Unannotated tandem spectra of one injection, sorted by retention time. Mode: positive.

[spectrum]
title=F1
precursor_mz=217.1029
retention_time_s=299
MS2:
92.058 = 5.3
127.111 = 4.0
157.081 = 12.8
174.980 = 6.9
176.983 = 5.1
193.005 = 7.2
210.916 = 7.3
217.103 = 100.0

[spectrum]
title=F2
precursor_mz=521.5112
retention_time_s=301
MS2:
89.060 = 51.3
103.077 = 48.9
117.089 = 41.6
190.956 = 29.2
322.891 = 33.2
359.206 = 28.8
451.485 = 28.8
498.486 = 100.0
499.004 = 35.6
507.496 = 77.2

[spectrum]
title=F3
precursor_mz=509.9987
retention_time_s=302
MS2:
89.060 = 16.8
103.075 = 100.0
117.088 = 20.8
133.087 = 75.5
147.101 = 50.1
177.112 = 28.4
191.128 = 35.1
205.145 = 21.1
498.493 = 20.9
507.503 = 40.4

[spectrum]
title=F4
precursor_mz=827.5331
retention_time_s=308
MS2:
224.120 = 0.7
432.456 = 0.6
558.814 = 0.7
577.791 = 0.6
594.193 = 0.8
823.574 = 1.8
824.587 = 2.0
825.622 = 0.8
825.964 = 3.3
827.533 = 100.0

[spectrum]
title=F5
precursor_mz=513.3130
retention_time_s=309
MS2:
131.106 = 9.1
133.086 = 7.7
161.118 = 6.3
178.118 = 6.0
209.126 = 5.6
461.267 = 5.6
510.302 = 5.7
510.831 = 6.2
511.310 = 10.9
513.311 = 100.0

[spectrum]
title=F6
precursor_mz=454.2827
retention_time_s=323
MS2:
103.077 = 34.0
117.090 = 29.3
131.105 = 6.0
143.090 = 7.7
161.116 = 8.3
205.143 = 8.3
235.151 = 8.2
451.770 = 15.0
451.801 = 11.3
454.284 = 100.0

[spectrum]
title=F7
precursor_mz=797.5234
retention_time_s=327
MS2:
177.110 = 1.6
202.100 = 1.6
311.121 = 2.0
455.772 = 1.9
581.012 = 1.6
588.276 = 1.7
607.318 = 1.9
733.851 = 2.1
794.567 = 2.6
797.524 = 100.0

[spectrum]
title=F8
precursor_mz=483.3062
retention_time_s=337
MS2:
103.076 = 23.0
117.091 = 27.5
133.086 = 13.3
147.101 = 12.1
161.116 = 11.6
213.108 = 7.5
480.294 = 8.3
480.826 = 7.7
481.294 = 33.0
483.301 = 100.0

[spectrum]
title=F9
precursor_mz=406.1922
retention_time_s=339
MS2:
193.982 = 3.4
264.018 = 3.2
269.272 = 4.2
284.161 = 5.0
294.201 = 5.1
347.199 = 3.8
388.182 = 17.6
388.459 = 3.7
389.186 = 8.6
406.194 = 100.0

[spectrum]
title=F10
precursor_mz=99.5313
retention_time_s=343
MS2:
79.018 = 57.6
88.023 = 100.0
97.030 = 36.8

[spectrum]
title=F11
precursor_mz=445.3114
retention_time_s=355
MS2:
87.081 = 17.9
103.076 = 13.8
117.095 = 11.7
205.156 = 11.2
247.087 = 10.4
347.350 = 13.8
355.830 = 11.0
388.344 = 11.2
426.153 = 12.5
445.314 = 100.0

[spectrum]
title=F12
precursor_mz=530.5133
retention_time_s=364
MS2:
117.090 = 57.6
133.082 = 78.8
159.102 = 40.0
300.917 = 32.7
309.278 = 34.3
392.208 = 35.4
433.492 = 33.6
507.495 = 100.0
511.022 = 47.6
528.705 = 41.5

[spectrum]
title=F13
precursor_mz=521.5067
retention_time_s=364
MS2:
188.106 = 28.6
198.973 = 31.3
207.103 = 28.9
309.276 = 28.2
321.924 = 26.9
433.941 = 29.5
449.243 = 28.4
507.497 = 100.0
516.502 = 52.6
519.985 = 33.3

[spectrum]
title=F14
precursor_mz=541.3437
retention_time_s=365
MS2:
117.089 = 55.7
133.088 = 20.7
149.101 = 17.4
194.120 = 18.3
221.136 = 19.2
301.060 = 16.8
381.694 = 19.6
538.862 = 27.2
539.056 = 21.1
541.345 = 100.0

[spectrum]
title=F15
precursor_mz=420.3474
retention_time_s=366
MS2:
95.083 = 30.7
104.072 = 20.3
121.108 = 18.6
178.070 = 18.2
252.152 = 16.9
306.355 = 19.7
321.130 = 19.5
363.202 = 18.8
411.153 = 16.5
420.348 = 100.0

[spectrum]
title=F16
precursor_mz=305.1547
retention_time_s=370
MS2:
81.072 = 8.8
85.102 = 5.9
225.082 = 10.6
266.958 = 4.7
271.233 = 5.7
285.267 = 6.8
287.030 = 7.4
290.100 = 6.5
303.178 = 5.0
305.158 = 100.0

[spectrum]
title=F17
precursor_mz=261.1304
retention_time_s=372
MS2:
146.160 = 1.6
208.088 = 1.6
224.941 = 5.0
261.128 = 100.0

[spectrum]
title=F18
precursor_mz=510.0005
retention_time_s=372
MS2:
177.113 = 49.5
196.085 = 23.1
227.202 = 27.1
292.849 = 21.4
309.279 = 24.2
498.483 = 30.2
507.500 = 100.0
507.985 = 45.2
508.297 = 27.6
508.399 = 29.5

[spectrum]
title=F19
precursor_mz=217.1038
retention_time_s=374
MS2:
91.054 = 13.3
138.873 = 2.1
194.125 = 12.1
217.104 = 100.0

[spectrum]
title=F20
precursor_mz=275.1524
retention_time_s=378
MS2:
117.956 = 29.0
137.035 = 30.1
170.148 = 10.5
212.911 = 24.3
227.202 = 32.6
228.918 = 27.9
257.241 = 7.2
266.956 = 18.1
273.183 = 9.4
275.153 = 100.0

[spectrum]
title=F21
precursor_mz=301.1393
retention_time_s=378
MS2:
167.106 = 17.7
193.943 = 20.0
211.213 = 17.7
245.078 = 18.1
254.924 = 20.8
284.298 = 19.3
292.990 = 22.8
299.035 = 14.9
299.147 = 19.1
301.135 = 100.0

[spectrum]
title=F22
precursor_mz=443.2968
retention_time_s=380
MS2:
87.046 = 12.4
97.104 = 12.9
233.067 = 11.3
263.913 = 13.9
299.897 = 13.9
335.788 = 16.2
387.849 = 11.5
401.161 = 11.9
422.755 = 11.1
443.294 = 100.0

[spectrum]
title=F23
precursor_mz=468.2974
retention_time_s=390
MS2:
89.059 = 6.3
133.086 = 17.8
177.114 = 4.9
373.218 = 3.6
457.305 = 4.0
457.803 = 5.9
465.285 = 10.6
465.791 = 15.1
466.295 = 11.4
468.297 = 100.0

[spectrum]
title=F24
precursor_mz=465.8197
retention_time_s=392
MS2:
188.103 = 100.0
196.086 = 51.2
243.147 = 53.7
254.150 = 48.3
276.155 = 50.8
334.196 = 64.9
377.203 = 49.3
441.732 = 49.8
442.912 = 53.7
457.308 = 55.1

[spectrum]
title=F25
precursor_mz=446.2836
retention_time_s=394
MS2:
111.087 = 53.3
253.216 = 66.2
289.161 = 55.2
290.136 = 51.4
336.025 = 47.6
377.202 = 69.0
409.178 = 47.6
429.315 = 58.1
443.785 = 63.8
446.280 = 100.0

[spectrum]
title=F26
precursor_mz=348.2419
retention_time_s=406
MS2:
135.115 = 29.4
223.050 = 56.1
230.135 = 23.6
237.222 = 47.8
255.232 = 30.4
293.179 = 40.5
311.186 = 39.9
311.259 = 27.2
329.268 = 34.1
348.239 = 100.0

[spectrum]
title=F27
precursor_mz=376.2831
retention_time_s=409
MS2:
121.102 = 23.5
137.135 = 18.9
145.048 = 21.2
203.181 = 19.4
230.934 = 32.3
293.089 = 23.5
312.390 = 18.7
351.275 = 19.8
367.890 = 30.6
376.283 = 100.0

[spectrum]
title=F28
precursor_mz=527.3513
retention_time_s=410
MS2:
133.089 = 12.5
137.129 = 7.1
221.112 = 7.0
281.247 = 8.6
291.926 = 7.5
309.280 = 13.3
311.288 = 12.7
391.195 = 7.1
509.397 = 7.8
527.354 = 100.0

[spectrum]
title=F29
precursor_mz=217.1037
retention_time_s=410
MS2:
149.009 = 9.4
217.104 = 100.0

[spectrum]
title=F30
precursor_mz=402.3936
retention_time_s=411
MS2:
81.071 = 5.5
123.005 = 5.4
306.177 = 4.6
311.295 = 10.8
312.297 = 6.2
317.198 = 11.3
318.197 = 4.7
340.354 = 10.0
400.380 = 20.9
402.394 = 100.0

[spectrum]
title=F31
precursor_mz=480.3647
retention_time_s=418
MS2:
133.087 = 42.4
201.904 = 23.4
221.157 = 21.8
251.076 = 22.2
281.206 = 30.2
309.123 = 18.8
437.219 = 20.6
461.194 = 21.1
478.240 = 18.8
480.366 = 100.0

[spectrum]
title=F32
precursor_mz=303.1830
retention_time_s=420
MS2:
107.070 = 25.8
154.957 = 19.1
267.161 = 18.6
283.149 = 18.6
283.280 = 15.5
284.263 = 21.8
285.088 = 22.6
285.176 = 37.0
303.186 = 100.0

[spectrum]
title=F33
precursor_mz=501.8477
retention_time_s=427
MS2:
89.059 = 49.2
133.090 = 64.2
169.035 = 48.1
175.097 = 55.8
218.094 = 47.7
285.274 = 60.4
298.175 = 57.7
494.350 = 51.2
499.351 = 100.0
501.849 = 98.1

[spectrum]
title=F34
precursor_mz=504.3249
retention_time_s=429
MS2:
193.197 = 17.1
200.105 = 17.5
237.167 = 17.9
283.258 = 21.3
387.259 = 16.2
443.718 = 21.7
446.750 = 24.4
501.336 = 49.1
501.368 = 100.0
502.359 = 50.7

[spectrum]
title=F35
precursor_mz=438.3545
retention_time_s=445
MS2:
96.084 = 7.9
181.052 = 5.9
184.948 = 7.0
239.144 = 6.4
311.209 = 7.9
359.816 = 5.4
396.256 = 8.3
397.199 = 5.5
436.337 = 11.5
438.353 = 100.0

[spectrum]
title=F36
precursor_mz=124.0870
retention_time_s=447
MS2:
123.096 = 12.9
123.960 = 5.9
124.039 = 8.6
124.087 = 100.0

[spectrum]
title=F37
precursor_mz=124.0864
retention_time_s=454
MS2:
94.003 = 2.7
124.085 = 100.0

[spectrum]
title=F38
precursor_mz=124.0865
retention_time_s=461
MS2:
109.243 = 2.8
124.085 = 100.0

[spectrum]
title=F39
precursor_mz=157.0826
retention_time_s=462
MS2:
90.974 = 8.3
95.087 = 10.2
133.973 = 7.5
157.082 = 100.0

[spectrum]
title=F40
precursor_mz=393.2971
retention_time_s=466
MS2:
220.917 = 3.6
286.879 = 4.7
311.136 = 6.5
321.819 = 5.2
327.221 = 4.9
346.180 = 3.5
353.307 = 3.9
356.833 = 3.3
391.195 = 3.9
393.297 = 100.0

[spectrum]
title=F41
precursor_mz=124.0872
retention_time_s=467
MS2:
93.956 = 3.7
124.087 = 100.0

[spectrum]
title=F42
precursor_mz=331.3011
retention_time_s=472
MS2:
85.037 = 14.4
162.929 = 15.5
238.947 = 15.8
284.180 = 20.0
284.812 = 29.3
307.111 = 17.7
313.293 = 42.0
314.296 = 20.6
315.292 = 14.9
331.299 = 100.0

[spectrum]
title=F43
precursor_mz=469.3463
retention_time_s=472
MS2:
189.106 = 21.6
289.068 = 25.8
304.855 = 27.4
308.203 = 15.2
362.825 = 15.0
365.753 = 18.3
392.882 = 21.3
421.275 = 16.6
451.422 = 13.9
469.350 = 100.0

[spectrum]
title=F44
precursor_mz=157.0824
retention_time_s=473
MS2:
111.142 = 2.1
115.966 = 10.5
134.981 = 8.0
157.083 = 100.0

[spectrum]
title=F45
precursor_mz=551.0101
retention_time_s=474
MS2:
175.987 = 31.0
293.934 = 38.9
297.273 = 100.0
311.293 = 25.6
484.796 = 29.5
529.993 = 39.2
532.616 = 33.8
535.419 = 81.0
547.508 = 27.0
548.290 = 36.7

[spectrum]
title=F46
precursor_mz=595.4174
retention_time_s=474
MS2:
239.161 = 7.5
311.295 = 25.4
312.301 = 8.0
327.196 = 6.0
351.200 = 6.3
381.283 = 6.1
486.226 = 5.9
579.446 = 12.7
580.446 = 10.9
595.416 = 100.0

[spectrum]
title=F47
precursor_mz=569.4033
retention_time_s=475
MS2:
187.148 = 9.8
231.207 = 10.0
311.291 = 12.9
348.218 = 10.1
415.997 = 10.1
515.184 = 10.3
533.699 = 11.4
551.439 = 12.1
552.451 = 10.6
569.398 = 100.0

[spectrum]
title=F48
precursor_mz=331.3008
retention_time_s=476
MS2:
93.035 = 77.4
127.095 = 71.9
132.082 = 55.5
174.095 = 56.3
181.130 = 64.1
196.984 = 59.4
272.965 = 66.4
313.296 = 100.0
314.298 = 64.1
329.190 = 92.2

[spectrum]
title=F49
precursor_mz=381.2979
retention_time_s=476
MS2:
123.114 = 75.5
124.075 = 100.0
173.080 = 65.5
175.107 = 84.5
227.147 = 72.7
229.003 = 56.4
235.031 = 94.5
249.159 = 45.5
269.188 = 60.0
336.129 = 61.8

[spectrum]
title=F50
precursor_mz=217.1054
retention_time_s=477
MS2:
217.104 = 100.0

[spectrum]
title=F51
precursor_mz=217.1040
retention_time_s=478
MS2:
176.080 = 8.9
217.105 = 100.0

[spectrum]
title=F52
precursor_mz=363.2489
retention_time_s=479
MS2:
150.026 = 24.0
227.952 = 3.8
340.856 = 9.5
356.697 = 13.7
361.225 = 18.8
361.302 = 9.5
363.246 = 100.0

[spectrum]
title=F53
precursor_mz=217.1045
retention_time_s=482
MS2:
120.068 = 11.5
151.055 = 2.8
163.993 = 11.5
167.016 = 9.8
217.103 = 100.0

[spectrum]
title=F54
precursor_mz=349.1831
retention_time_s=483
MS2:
95.015 = 15.0
132.991 = 14.1
151.101 = 22.7
313.287 = 29.5
331.306 = 24.8
333.949 = 5.9
347.162 = 15.0
349.184 = 100.0

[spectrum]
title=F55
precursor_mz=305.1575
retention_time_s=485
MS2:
90.978 = 5.0
172.056 = 11.0
221.886 = 2.6
285.290 = 7.1
286.818 = 5.2
302.821 = 3.0
303.140 = 4.4
305.156 = 100.0

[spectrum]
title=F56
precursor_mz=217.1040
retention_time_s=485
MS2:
192.993 = 16.8
217.105 = 100.0

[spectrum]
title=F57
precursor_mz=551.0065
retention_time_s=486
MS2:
198.083 = 37.6
247.928 = 27.9
338.221 = 35.2
480.979 = 27.9
527.985 = 33.4
528.497 = 47.4
528.988 = 100.0
529.491 = 44.9
537.536 = 29.6
539.514 = 52.6

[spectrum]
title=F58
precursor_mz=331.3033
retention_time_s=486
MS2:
95.089 = 100.0
99.061 = 71.2
101.040 = 46.2
152.025 = 71.2
292.837 = 72.7
293.844 = 87.9
294.857 = 46.2
302.822 = 50.0
313.288 = 52.3
329.194 = 61.4

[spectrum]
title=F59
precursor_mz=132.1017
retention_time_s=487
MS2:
86.094 = 78.5
111.020 = 100.0
116.970 = 65.3
126.989 = 85.9
132.100 = 53.7

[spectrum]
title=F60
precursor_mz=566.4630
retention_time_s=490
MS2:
134.094 = 6.8
279.893 = 6.9
283.175 = 4.3
295.260 = 5.0
309.294 = 5.2
311.293 = 100.0
312.296 = 7.4
425.293 = 4.3
549.445 = 16.7
566.461 = 15.5

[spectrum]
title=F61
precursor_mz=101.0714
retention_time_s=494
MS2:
100.067 = 18.7
101.072 = 100.0

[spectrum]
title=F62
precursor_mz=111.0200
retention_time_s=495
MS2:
84.946 = 61.8
92.949 = 50.0
97.958 = 39.6
98.010 = 85.4
100.908 = 15.3
109.018 = 100.0

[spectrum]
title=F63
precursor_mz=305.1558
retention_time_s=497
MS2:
138.101 = 7.5
162.920 = 8.1
233.902 = 4.7
257.887 = 4.3
263.840 = 9.8
280.859 = 7.1
298.907 = 4.8
305.157 = 100.0

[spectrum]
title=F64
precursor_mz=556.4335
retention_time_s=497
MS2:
97.103 = 8.0
117.069 = 6.7
124.116 = 8.0
268.818 = 7.6
308.220 = 22.9
332.210 = 7.5
339.262 = 9.7
554.379 = 16.5
554.862 = 6.7
556.437 = 100.0

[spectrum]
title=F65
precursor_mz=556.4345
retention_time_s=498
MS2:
189.165 = 5.4
234.188 = 12.3
292.228 = 6.0
308.224 = 25.4
309.217 = 10.2
339.237 = 7.3
344.813 = 5.5
529.283 = 5.6
553.386 = 5.8
556.435 = 100.0

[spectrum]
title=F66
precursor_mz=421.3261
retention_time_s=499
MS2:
163.903 = 18.3
181.849 = 5.8
262.829 = 20.5
290.962 = 8.6
353.240 = 11.3
394.256 = 22.9
395.826 = 14.1
418.042 = 6.1
421.322 = 100.0

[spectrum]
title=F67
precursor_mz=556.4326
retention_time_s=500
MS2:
212.137 = 22.8
229.198 = 26.7
322.871 = 24.1
328.211 = 31.0
458.672 = 26.5
498.015 = 21.2
553.397 = 19.8
553.886 = 28.1
554.423 = 20.4
556.431 = 100.0

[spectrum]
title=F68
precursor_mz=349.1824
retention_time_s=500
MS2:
101.062 = 100.0
184.077 = 16.4
211.114 = 68.2
347.181 = 57.3
347.251 = 64.6

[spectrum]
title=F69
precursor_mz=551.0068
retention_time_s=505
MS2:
97.103 = 31.4
157.085 = 45.4
263.165 = 24.3
329.247 = 24.0
527.950 = 24.6
527.999 = 84.6
536.998 = 100.0
538.022 = 44.8
547.863 = 31.7
548.463 = 25.4

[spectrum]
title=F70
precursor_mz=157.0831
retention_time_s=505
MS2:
89.450 = 3.1
157.084 = 100.0

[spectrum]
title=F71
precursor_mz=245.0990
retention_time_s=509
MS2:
107.082 = 11.1
124.087 = 17.6
169.127 = 2.6
245.100 = 100.0

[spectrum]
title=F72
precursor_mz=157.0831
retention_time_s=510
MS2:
90.969 = 10.5
112.882 = 2.2
157.083 = 100.0

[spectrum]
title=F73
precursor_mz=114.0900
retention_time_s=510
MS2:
113.072 = 38.3
114.090 = 100.0

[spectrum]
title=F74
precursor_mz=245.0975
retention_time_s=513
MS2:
204.145 = 41.1
245.100 = 100.0

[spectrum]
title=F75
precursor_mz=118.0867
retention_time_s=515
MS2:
99.511 = 32.1
99.572 = 19.8
108.365 = 4.6
108.517 = 58.3
118.086 = 100.0

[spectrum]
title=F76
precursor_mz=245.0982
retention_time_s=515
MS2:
174.107 = 24.7
188.144 = 34.5
223.140 = 8.1
245.101 = 100.0

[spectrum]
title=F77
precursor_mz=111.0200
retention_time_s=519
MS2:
110.071 = 44.8
111.068 = 88.0
111.096 = 100.0

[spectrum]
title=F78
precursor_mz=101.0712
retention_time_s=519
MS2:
101.072 = 100.0

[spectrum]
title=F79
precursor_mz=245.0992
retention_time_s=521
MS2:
197.988 = 15.2
204.131 = 21.3
206.146 = 21.1
245.102 = 100.0

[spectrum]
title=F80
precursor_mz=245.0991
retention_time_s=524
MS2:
107.086 = 19.4
189.810 = 3.7
217.143 = 18.6
245.097 = 100.0

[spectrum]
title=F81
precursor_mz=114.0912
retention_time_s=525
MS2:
114.067 = 23.6
114.091 = 100.0

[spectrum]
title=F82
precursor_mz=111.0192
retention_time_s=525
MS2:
89.003 = 100.0

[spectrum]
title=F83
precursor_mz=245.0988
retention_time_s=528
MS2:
125.091 = 11.7
162.904 = 15.8
197.988 = 20.1
211.026 = 24.9
212.877 = 5.2
216.051 = 19.8
227.093 = 26.1
245.098 = 100.0

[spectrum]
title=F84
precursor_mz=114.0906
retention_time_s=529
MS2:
113.070 = 23.6
114.091 = 100.0

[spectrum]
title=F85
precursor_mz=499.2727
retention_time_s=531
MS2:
180.911 = 24.2
190.899 = 24.2
217.190 = 41.6
272.977 = 31.3
302.833 = 46.3
384.733 = 40.9
384.768 = 35.6
460.369 = 23.1
463.322 = 23.8
499.274 = 100.0

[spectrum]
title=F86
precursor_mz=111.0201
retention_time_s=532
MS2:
97.057 = 100.0

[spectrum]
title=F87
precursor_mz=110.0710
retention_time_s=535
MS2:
93.046 = 14.0
103.745 = 12.9
110.071 = 100.0

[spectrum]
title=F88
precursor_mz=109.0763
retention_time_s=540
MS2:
108.081 = 12.7
109.077 = 100.0
109.126 = 2.9
109.188 = 4.9

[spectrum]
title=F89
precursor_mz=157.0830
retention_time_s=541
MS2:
114.108 = 22.1
115.960 = 3.8
157.082 = 100.0

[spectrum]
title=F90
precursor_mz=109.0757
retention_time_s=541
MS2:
99.511 = 39.7
109.074 = 100.0

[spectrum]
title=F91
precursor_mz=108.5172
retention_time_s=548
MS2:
86.414 = 100.0

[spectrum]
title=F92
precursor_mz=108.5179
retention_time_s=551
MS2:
88.003 = 70.5
108.520 = 100.0

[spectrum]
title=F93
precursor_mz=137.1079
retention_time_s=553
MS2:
97.084 = 100.0

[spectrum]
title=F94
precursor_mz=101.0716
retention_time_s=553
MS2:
101.071 = 100.0
101.106 = 13.0

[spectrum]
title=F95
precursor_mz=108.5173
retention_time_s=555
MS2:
99.508 = 100.0
108.516 = 90.6

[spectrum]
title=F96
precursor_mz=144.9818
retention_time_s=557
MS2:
103.957 = 27.6
121.966 = 95.8
144.981 = 100.0

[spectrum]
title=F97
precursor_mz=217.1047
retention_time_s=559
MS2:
158.967 = 8.3
217.104 = 100.0

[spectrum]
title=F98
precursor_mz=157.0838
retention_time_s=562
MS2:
115.962 = 11.5
138.069 = 12.1
157.083 = 100.0

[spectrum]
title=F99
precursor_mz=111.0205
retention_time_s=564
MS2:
110.072 = 100.0
110.095 = 8.5
111.070 = 100.0
111.092 = 43.8

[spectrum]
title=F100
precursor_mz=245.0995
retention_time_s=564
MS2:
83.085 = 15.7
107.963 = 24.0
124.088 = 18.7
161.003 = 3.4
165.107 = 19.1
190.988 = 3.4
203.997 = 14.4
245.099 = 100.0

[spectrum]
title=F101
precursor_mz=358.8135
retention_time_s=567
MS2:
190.866 = 73.7
190.888 = 48.7
190.907 = 74.3
197.991 = 11.5
252.869 = 38.4
276.334 = 12.2
334.302 = 23.1
357.226 = 100.0

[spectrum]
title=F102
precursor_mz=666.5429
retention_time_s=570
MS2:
142.088 = 7.6
316.178 = 5.7
334.286 = 11.5
350.381 = 5.8
402.335 = 6.2
656.971 = 5.8
664.502 = 8.7
664.855 = 6.3
664.954 = 9.1
666.544 = 100.0

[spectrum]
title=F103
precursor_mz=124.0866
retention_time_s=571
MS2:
107.061 = 0.9
124.087 = 100.0

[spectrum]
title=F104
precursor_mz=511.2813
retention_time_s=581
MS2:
120.990 = 18.9
123.948 = 12.6
142.937 = 100.0
160.948 = 47.2
282.288 = 24.6
287.174 = 13.2
297.038 = 15.0
304.984 = 19.6
509.495 = 22.8
509.541 = 14.1

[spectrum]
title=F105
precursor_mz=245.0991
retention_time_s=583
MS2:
100.087 = 14.3
176.062 = 13.8
209.027 = 6.5
222.163 = 3.5
245.100 = 100.0

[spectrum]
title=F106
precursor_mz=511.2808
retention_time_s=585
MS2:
142.939 = 100.0
160.955 = 9.3
177.066 = 10.7
286.902 = 10.0
343.120 = 12.0
385.154 = 10.9
487.375 = 12.6
491.824 = 12.6
509.499 = 13.0
511.281 = 25.4

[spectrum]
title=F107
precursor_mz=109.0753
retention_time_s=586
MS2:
108.080 = 54.9
109.077 = 100.0

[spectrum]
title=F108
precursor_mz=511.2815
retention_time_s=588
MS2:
142.938 = 100.0
160.948 = 39.1
163.164 = 14.2
216.923 = 21.7
328.207 = 24.4
343.173 = 14.2
356.964 = 18.0
441.021 = 16.6
469.377 = 22.3
511.277 = 65.4

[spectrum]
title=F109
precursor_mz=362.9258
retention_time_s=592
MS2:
84.044 = 16.9
90.975 = 35.5
156.984 = 11.4
226.950 = 100.0
227.954 = 14.3
306.195 = 22.4
343.145 = 20.6
344.028 = 13.5
360.246 = 16.5
361.146 = 35.3

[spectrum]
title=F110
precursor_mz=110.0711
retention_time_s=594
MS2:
109.076 = 66.1
110.071 = 100.0

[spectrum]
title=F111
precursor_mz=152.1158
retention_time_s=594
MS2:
124.090 = 44.6
152.114 = 100.0

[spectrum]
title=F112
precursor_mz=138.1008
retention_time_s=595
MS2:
93.043 = 13.8
138.103 = 100.0

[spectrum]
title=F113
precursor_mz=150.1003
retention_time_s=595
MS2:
80.947 = 73.7
110.096 = 100.0
124.087 = 65.3
133.081 = 69.5

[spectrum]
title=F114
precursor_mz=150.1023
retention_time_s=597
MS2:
82.946 = 2.6
109.075 = 10.6
110.083 = 14.6
150.101 = 100.0

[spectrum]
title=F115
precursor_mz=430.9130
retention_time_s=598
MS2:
87.086 = 23.8
158.966 = 29.0
159.967 = 25.3
226.950 = 100.0
322.829 = 18.1
356.804 = 22.8
362.927 = 27.5
373.104 = 16.6
397.818 = 16.1
429.309 = 30.0

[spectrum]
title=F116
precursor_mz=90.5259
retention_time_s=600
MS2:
79.019 = 20.9
81.523 = 8.8
87.518 = 9.2
88.023 = 100.0

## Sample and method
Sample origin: Homo sapiens
Mass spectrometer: maXis
Method: C18 reverse phase, ESI positive, maXis
Material: facial skin swab
Extract: ethanol-water 1:1
Clinical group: healthy
Dataset: Shiseido skin samples
